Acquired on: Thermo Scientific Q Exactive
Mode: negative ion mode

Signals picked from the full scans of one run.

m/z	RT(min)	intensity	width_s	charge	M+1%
622.973	17.93	2.3e5	4	-	-
489.085	17.93	2.2e5	3	-	-
712.906	17.93	2.2e5	3	-	-
494.970	17.93	2.2e5	3	-	-
374.926	17.93	2.2e5	2	-	-
377.967	17.93	2.1e5	4	-	-
542.968	17.93	2.1e5	3	-	-
256.966	17.93	2.1e5	3	-	-
349.097	17.93	2.0e5	3	-	-
201.020	17.93	1.9e5	3	-	-
222.916	17.94	9.8e5	2	-	-
223.130	17.94	9.2e5	6	-	-
309.105	17.94	7.9e5	4	-	-
450.980	17.94	7.9e5	8	-	-
156.930	17.94	7.6e5	2	-	-
302.948	17.94	7.0e5	2	-	-
157.055	17.94	6.9e5	3	-	-
158.970	17.94	6.9e5	4	-	-
466.954	17.94	6.5e5	3	-	-
360.932	17.94	6.5e5	4	-	-
197.049	17.94	5.2e5	2	-	-
243.075	17.94	4.2e5	2	-	-
157.123	17.94	3.5e5	12	-	-
329.988	17.94	3.4e5	4	-	-
120.017	17.94	3.4e5	2	-	-
264.953	17.94	2.8e5	2	-	-
314.906	17.94	2.6e5	3	-	-
99.038	17.94	2.4e5	2	-	-
325.078	17.94	2.4e5	2	-	-
608.920	17.94	2.4e5	3	-	-
255.233	17.94	2.3e5	3	-	-
526.917	17.94	2.0e5	2	-	-
321.185	17.94	1.9e5	3	-	-
141.967	17.94	4.2e5	2	-	-
180.038	17.94	4.1e5	2	-	-
265.075	17.94	3.5e5	2	-	-
564.931	17.94	3.4e5	4	-	-
484.920	17.94	3.1e5	3	-	-
402.917	17.94	2.8e5	2	-	-
179.976	17.94	2.8e5	2	-	-
337.111	17.94	2.6e5	2	-	-
121.014	17.94	2.2e5	2	-	-
482.928	17.94	2.2e5	2	-	-
137.028	17.94	2.0e5	3	-	-
298.932	17.95	1.6e6	5	-	-
194.947	17.95	9.5e5	4	-	-
131.083	17.95	6.7e5	3	-	-
255.108	17.95	6.5e5	2	-	-
396.909	17.95	4.1e5	5	-	-
450.923	17.95	3.4e5	2	-	-
105.038	17.95	3.1e5	4	-	-
159.965	17.95	3.1e5	2	-	-
566.924	17.95	2.7e5	3	-	-
135.045	17.95	2.5e5	3	-	-
98.975	17.95	2.5e5	8	-	-
156.005	17.95	2.3e5	2	-	-
576.973	17.95	2.3e5	5	-	-
307.998	17.95	1.9e5	2	-	-
154.062	17.95	1.6e6	2	-	-
204.971	17.95	1.6e6	2	-	-
196.983	17.95	1.5e6	6	-	-
173.104	17.95	1.3e6	2	-	-
276.950	17.95	1.1e6	5	-	-
176.984	17.95	1.1e6	3	-	-
384.951	17.95	8.8e5	3	-	-
166.984	17.95	6.3e5	2	-	-
156.001	17.95	6.1e5	3	-	-
352.946	17.95	5.8e5	4	-	-
126.905	17.95	5.6e5	2	-	-
217.003	17.95	5.5e5	3	-	-
258.987	17.95	4.5e5	2	-	-
114.980	17.95	4.4e5	4	-	-
100.986	17.95	3.6e5	2	-	-
101.061	17.95	3.3e5	4	-	-
345.962	17.95	2.6e5	3	-	-
261.979	17.95	2.4e5	5	-	-
167.065	17.95	2.3e5	2	-	-
134.048	17.95	2.2e5	4	-	-
116.929	17.95	2.0e5	2	-	-
136.991	17.95	1.8e5	3	-	-
310.935	17.95	1.8e5	2	-	-
420.954	17.95	1.8e5	1	-	-
86.000	17.96	2.5e5	2	-	-
